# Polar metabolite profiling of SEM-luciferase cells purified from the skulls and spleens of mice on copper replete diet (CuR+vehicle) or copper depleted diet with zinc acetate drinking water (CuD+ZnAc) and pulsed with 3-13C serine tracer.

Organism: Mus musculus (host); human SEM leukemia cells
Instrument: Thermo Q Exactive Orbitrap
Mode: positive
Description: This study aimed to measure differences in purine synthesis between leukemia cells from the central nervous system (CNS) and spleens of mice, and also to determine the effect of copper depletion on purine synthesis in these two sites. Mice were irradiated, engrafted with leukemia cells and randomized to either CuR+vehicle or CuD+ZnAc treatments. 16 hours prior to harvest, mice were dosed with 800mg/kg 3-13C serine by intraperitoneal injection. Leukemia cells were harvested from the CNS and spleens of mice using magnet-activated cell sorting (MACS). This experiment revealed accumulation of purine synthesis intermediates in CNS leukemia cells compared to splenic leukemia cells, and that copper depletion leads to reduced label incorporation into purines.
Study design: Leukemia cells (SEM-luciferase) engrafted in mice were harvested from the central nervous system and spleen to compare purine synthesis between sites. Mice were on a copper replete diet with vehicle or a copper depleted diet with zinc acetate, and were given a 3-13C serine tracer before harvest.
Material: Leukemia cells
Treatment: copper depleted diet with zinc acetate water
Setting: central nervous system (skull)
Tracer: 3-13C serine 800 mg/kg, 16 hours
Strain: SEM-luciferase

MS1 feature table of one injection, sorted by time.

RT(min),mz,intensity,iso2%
8.19,150.026,2.0e5,-
8.19,543.942,2.0e5,-
8.19,91.713,1.9e5,-
8.19,149.006,1.8e5,-
8.21,126.059,4.5e5,-
8.21,427.043,4.1e5,-
8.21,147.064,3.4e5,-
8.21,132.101,3.1e5,-
8.21,324.021,2.3e5,-
8.21,370.079,2.3e5,-
8.21,168.051,2.2e5,-
8.21,169.169,1.8e5,-
8.23,324.009,9.7e5,-
8.23,324.079,9.1e5,-
8.23,500.025,8.8e5,-
8.23,552.067,8.3e5,-
8.23,206.064,7.2e5,-
8.23,112.086,6.2e5,-
8.23,521.960,6.1e5,-
8.23,131.046,5.6e5,-
8.23,560.045,5.5e5,-
8.23,476.041,5.1e5,-
8.23,388.992,5.1e5,-
8.23,258.047,5.0e5,-
8.23,486.042,4.9e5,-
8.23,250.049,4.7e5,-
8.23,111.007,4.5e5,-
8.23,386.074,3.9e5,-
8.23,146.044,3.3e5,-
8.23,646.974,2.9e5,-
8.23,365.031,2.7e5,-
8.23,260.069,2.5e5,-
8.23,94.045,2.2e5,-
8.23,198.148,2.1e5,-
8.23,227.180,2.0e5,-
8.23,98.071,1.8e5,-
8.23,214.069,1.5e5,-
8.25,333.051,8.6e5,-
8.25,130.045,7.2e5,-
8.25,220.078,6.5e5,-
8.25,387.016,6.2e5,-
8.25,147.123,4.8e5,-
8.25,229.114,4.8e5,-
8.25,130.089,3.2e5,-
8.25,266.079,3.2e5,-
8.25,173.091,2.8e5,-
8.25,810.568,2.6e5,-
8.25,248.071,2.3e5,-
8.25,195.068,2.1e5,-
8.25,338.081,1.5e5,-
8.25,625.048,1.4e5,-
8.26,113.023,5.2e5,-
8.26,106.086,4.8e5,-
8.26,136.021,2.3e5,-
8.26,156.028,2.2e5,-
8.28,126.031,2.1e5,-
8.30,190.118,6.5e5,-
8.30,210.059,5.3e5,-
8.30,261.137,3.7e5,-
8.30,218.063,3.1e5,-
8.30,147.089,1.9e5,-
8.30,83.270,1.7e5,-
8.30,258.053,1.4e5,-
8.32,377.009,3.9e5,-
8.32,337.060,2.8e5,-
8.32,190.107,2.5e5,-
8.32,178.090,2.0e5,-
8.32,204.085,1.9e5,-
8.32,297.070,1.5e5,-
8.32,168.065,1.4e5,-
8.34,255.010,2.9e5,-
8.34,459.047,2.7e5,-
8.34,274.095,1.9e5,-
8.34,167.081,1.8e5,-
8.34,135.101,1.5e5,-
8.36,253.086,3.6e5,-
8.36,344.050,2.7e5,-
8.36,142.021,2.6e5,-
8.36,301.102,2.4e5,-
8.36,193.053,1.9e5,-
8.36,211.167,1.7e5,-
8.36,118.065,1.2e5,-
8.38,249.102,9.9e5,-
8.38,362.044,9.4e5,-
8.38,398.991,9.3e5,-
8.38,361.166,8.3e5,-
8.38,323.131,6.9e5,-
8.38,189.086,6.4e5,-
8.38,360.133,6.2e5,-
8.38,104.103,6.1e5,-
8.38,237.001,6.0e5,-
8.38,234.072,5.4e5,-
8.38,377.068,5.1e5,-
8.38,159.028,3.6e5,-
8.38,316.046,3.5e5,-
8.38,375.034,3.5e5,-
8.38,434.994,2.8e5,-
8.38,118.049,2.5e5,-
8.38,391.028,2.5e5,-
8.38,296.961,2.5e5,-
8.38,112.050,2.3e5,-
8.38,329.034,2.1e5,-
8.38,553.027,1.9e5,-
8.38,444.109,1.8e5,-
8.38,420.296,1.6e5,-
8.38,354.113,1.5e5,-
8.38,230.040,1.4e5,-
8.38,175.147,1.3e5,-
8.38,325.099,1.2e5,-
8.40,276.062,9.1e5,-
8.40,270.046,5.2e5,-
8.40,347.042,4.7e5,-
8.40,178.122,3.8e5,-
8.40,321.065,3.5e5,-
8.40,198.052,3.5e5,-
8.40,176.055,2.7e5,-
8.40,211.069,2.4e5,-
8.40,179.063,1.8e5,-
8.40,119.085,1.6e5,-
8.40,750.375,1.6e5,-
8.40,158.080,1.5e5,-
8.40,84.042,1.2e5,-
8.42,433.070,4.3e5,-
8.42,329.048,3.6e5,-
8.42,291.059,3.2e5,-
8.42,428.115,2.7e5,-
8.42,472.101,2.7e5,-
8.42,154.049,2.7e5,-
8.42,333.099,2.5e5,-
8.42,275.080,1.8e5,-
8.42,188.054,1.5e5,-
8.44,104.110,7.5e5,-
8.44,415.062,3.8e5,-
8.44,338.071,3.7e5,-
8.44,157.060,3.5e5,-
8.44,553.966,2.8e5,-
8.44,104.135,2.2e5,-
8.44,681.450,2.1e5,-
8.44,200.024,1.9e5,-
8.44,215.064,1.8e5,-
8.44,445.952,1.3e5,-
8.44,400.283,1.3e5,-
8.46,342.087,9.0e5,-
8.46,228.087,7.0e5,-
8.46,276.989,6.9e5,-
8.46,666.098,6.1e5,-
8.46,166.070,4.5e5,-
8.46,333.056,3.0e5,-
8.46,239.061,2.4e5,-
8.46,356.030,2.3e5,-
8.46,345.026,2.2e5,-
8.46,281.130,1.8e5,-
8.46,449.064,1.6e5,-
8.46,251.179,1.3e5,-
8.48,257.071,9.6e5,-
8.48,293.074,7.3e5,-
8.48,417.047,6.6e5,-
8.48,348.073,5.3e5,-
8.48,245.071,3.5e5,-
8.48,493.081,3.4e5,-
8.48,198.075,3.1e5,-
8.48,363.036,2.6e5,-
8.48,361.155,2.5e5,-
8.48,284.070,2.4e5,-
8.48,435.054,2.1e5,-
8.48,305.075,1.8e5,-
8.48,216.047,1.7e5,-
8.48,152.070,1.7e5,-
8.48,340.071,1.4e5,-
8.49,294.072,9.3e5,-
8.49,290.077,7.9e5,-
8.49,190.070,3.9e5,-
8.49,418.042,3.0e5,-
8.49,276.186,2.7e5,-
8.49,261.053,1.6e5,-
8.51,247.086,4.3e5,-
8.51,308.086,3.8e5,-
8.51,365.977,2.5e5,-
8.51,104.078,2.4e5,-
8.51,313.131,1.7e5,-
8.51,202.179,1.3e5,-
8.53,281.052,9.9e5,-
8.53,104.111,5.6e5,-
8.53,434.052,5.4e5,-
8.53,155.042,5.2e5,-
8.53,214.069,2.5e5,-
8.53,289.045,2.3e5,-
8.55,299.061,4.4e5,-
8.55,394.084,3.1e5,-
8.55,280.093,2.8e5,-
8.55,567.017,2.0e5,-
8.57,390.999,2.9e5,-
8.57,75.055,2.8e5,-
8.59,85.028,9.6e5,-
8.59,522.060,6.8e5,-
8.59,456.033,6.7e5,-
8.59,273.067,3.5e5,-
8.59,91.713,3.4e5,-
8.59,348.044,2.5e5,-
8.59,178.070,2.4e5,-
8.59,85.041,2.1e5,-
8.61,587.101,7.2e5,-
8.61,462.038,5.0e5,-
8.61,172.060,4.5e5,-
8.61,130.010,4.0e5,-
8.61,295.102,3.5e5,-
8.61,493.045,2.9e5,-
8.61,283.165,2.8e5,-
8.61,533.347,2.3e5,-
8.63,130.053,1.0e6,-
8.63,680.447,6.9e5,-
8.63,810.476,5.5e5,-
8.63,651.075,4.6e5,-
8.63,94.045,4.1e5,-
8.63,153.070,3.6e5,-
8.63,339.048,2.9e5,-
8.65,645.070,9.9e5,-
8.65,609.139,6.3e5,-
8.65,500.050,6.0e5,-
8.65,529.025,5.0e5,-
8.65,319.066,3.5e5,-
8.65,323.083,2.6e5,-
8.65,388.234,2.4e5,-
8.65,82.065,2.0e5,-
8.67,711.006,5.7e5,-
8.67,535.029,5.5e5,-
8.67,336.312,3.5e5,-
8.67,271.069,2.5e5,-
8.68,148.013,8.8e5,-
8.68,713.039,6.8e5,-
8.68,353.007,6.6e5,-
8.68,221.000,5.4e5,-
8.68,372.052,4.9e5,-
8.68,118.061,4.6e5,-
8.68,546.066,4.1e5,-
8.68,89.054,3.7e5,-
8.68,213.097,3.5e5,-
8.68,89.107,3.0e5,-
8.68,75.031,2.9e5,-
8.68,281.130,2.8e5,-
8.70,812.162,7.2e5,-
8.70,353.079,6.0e5,-
8.70,156.041,4.9e5,-
8.70,584.111,4.7e5,-
8.70,420.309,4.1e5,-
8.70,211.054,3.3e5,-
8.70,382.055,2.2e5,-
8.72,681.165,4.5e5,-
8.72,184.057,4.1e5,-
8.72,80.049,3.2e5,-
8.72,384.095,3.1e5,-
8.72,375.072,3.0e5,-
8.72,353.091,2.6e5,-
8.72,339.092,2.4e5,-
8.74,184.138,5.8e5,-
8.74,207.057,5.4e5,-
8.74,184.095,3.9e5,-
8.74,356.055,3.5e5,-
8.74,604.026,3.2e5,-
8.74,252.077,3.0e5,-
8.74,79.043,2.6e5,-
8.74,91.713,2.6e5,-
8.74,119.085,2.6e5,-
8.74,120.101,1.9e5,-
8.76,344.212,3.0e5,-
8.76,570.423,2.7e5,-
8.76,810.569,2.1e5,-
8.78,242.122,8.4e5,-
8.78,431.093,8.3e5,-
8.78,548.108,5.0e5,-
8.78,389.102,4.0e5,-
8.78,395.139,3.1e5,-
8.78,461.332,2.9e5,-
8.78,453.075,1.6e5,-
8.80,516.119,7.5e5,-
8.80,410.352,5.8e5,-
8.80,538.101,5.0e5,-
8.80,363.171,2.7e5,-
8.80,303.056,2.7e5,-
8.80,214.089,2.3e5,-
8.80,116.143,2.2e5,-
8.80,180.065,2.2e5,-
8.80,489.332,1.9e5,-
8.80,343.279,1.8e5,-
8.80,180.101,1.3e5,-
8.82,222.026,9.5e5,-
8.82,88.112,9.0e5,-
8.82,180.086,8.7e5,-
8.82,184.141,6.8e5,-
8.82,184.054,4.5e5,-
8.82,377.147,3.2e5,-
8.82,285.085,2.9e5,-
8.82,208.058,2.6e5,-
8.82,220.078,2.6e5,-
8.82,538.010,2.5e5,-
8.82,448.079,2.4e5,-
8.82,132.101,2.4e5,-
8.82,427.080,2.3e5,-
8.82,752.483,2.0e5,-
8.84,409.055,4.3e5,-
8.84,490.133,3.4e5,-
8.84,721.095,3.4e5,-
8.84,187.080,2.6e5,-
8.84,272.164,2.6e5,-
8.84,260.019,2.5e5,-
8.84,601.993,2.5e5,-
8.84,210.194,2.3e5,-
8.84,170.092,2.2e5,-
8.84,198.075,2.1e5,-
8.84,426.346,2.0e5,-
8.84,166.026,1.9e5,-
8.84,120.044,1.7e5,-
8.86,114.054,7.9e5,-
8.86,138.054,3.7e5,-
8.86,263.080,3.7e5,-
8.86,176.094,3.5e5,-
8.86,164.091,3.1e5,-
8.86,92.046,2.8e5,-
8.88,70.065,5.0e5,-
8.88,345.089,4.8e5,-
8.88,819.098,4.6e5,-
8.88,158.092,2.8e5,-
8.88,189.178,2.5e5,-
8.88,150.026,2.4e5,-
8.88,217.079,2.0e5,-
8.88,210.078,1.9e5,-
8.88,415.059,1.5e5,-
8.89,74.023,7.4e5,-
8.89,112.086,4.4e5,-
8.89,263.068,3.5e5,-
8.89,274.061,2.9e5,-
8.89,86.060,2.8e5,-
8.89,157.079,2.7e5,-
8.89,130.097,2.7e5,-
8.89,711.086,2.6e5,-
8.89,98.060,2.5e5,-
8.89,665.431,2.3e5,-
8.89,137.045,2.2e5,-
8.89,254.102,1.9e5,-
8.89,118.079,1.9e5,-
8.89,76.457,1.8e5,-
8.89,112.075,1.5e5,-
8.91,177.100,6.6e5,-
8.91,160.073,4.0e5,-
8.91,178.008,3.2e5,-
8.91,184.090,3.1e5,-
8.91,157.060,2.9e5,-
8.93,347.001,8.8e5,-
8.93,720.092,8.1e5,-
8.93,680.132,4.9e5,-
8.93,182.164,4.4e5,-
8.93,176.094,4.0e5,-
8.93,263.047,3.1e5,-
8.93,176.096,3.1e5,-
8.93,138.091,2.9e5,-
8.93,570.094,2.4e5,-
8.93,156.149,2.3e5,-
8.93,185.091,2.3e5,-
8.93,247.160,1.8e5,-
8.93,76.458,1.6e5,-
8.95,710.084,9.4e5,-
8.95,530.021,9.3e5,-
8.95,115.086,8.4e5,-
8.95,691.105,6.3e5,-
8.95,196.060,5.3e5,-
8.95,234.151,5.0e5,-
8.95,200.102,4.8e5,-
8.95,141.065,4.2e5,-
8.95,837.119,4.1e5,-
8.95,482.376,3.7e5,-
8.95,548.999,3.6e5,-
8.95,159.083,3.5e5,-
8.95,354.320,3.1e5,-
8.95,209.043,3.0e5,-
8.95,435.194,2.8e5,-
8.95,145.068,2.8e5,-
8.95,133.097,2.6e5,-
8.95,126.266,2.1e5,-
8.95,723.480,2.0e5,-
8.95,506.224,1.9e5,-
8.95,260.069,1.8e5,-
8.95,160.082,1.6e5,-
8.95,162.054,1.6e5,-
8.95,386.144,1.6e5,-
8.97,437.067,9.0e5,-
8.97,459.047,6.8e5,-
8.97,420.062,5.9e5,-
8.97,317.042,4.6e5,-
8.97,324.032,2.3e5,-
8.97,142.049,2.1e5,-
8.97,455.096,2.0e5,-
8.97,234.093,1.9e5,-
8.97,177.032,1.6e5,-
8.97,505.347,1.4e5,-
8.97,479.017,1.3e5,-
8.97,109.101,1.1e5,-
8.99,166.064,2.6e5,-
8.99,407.060,2.2e5,-
8.99,708.454,1.7e5,-
9.01,505.078,9.6e5,-
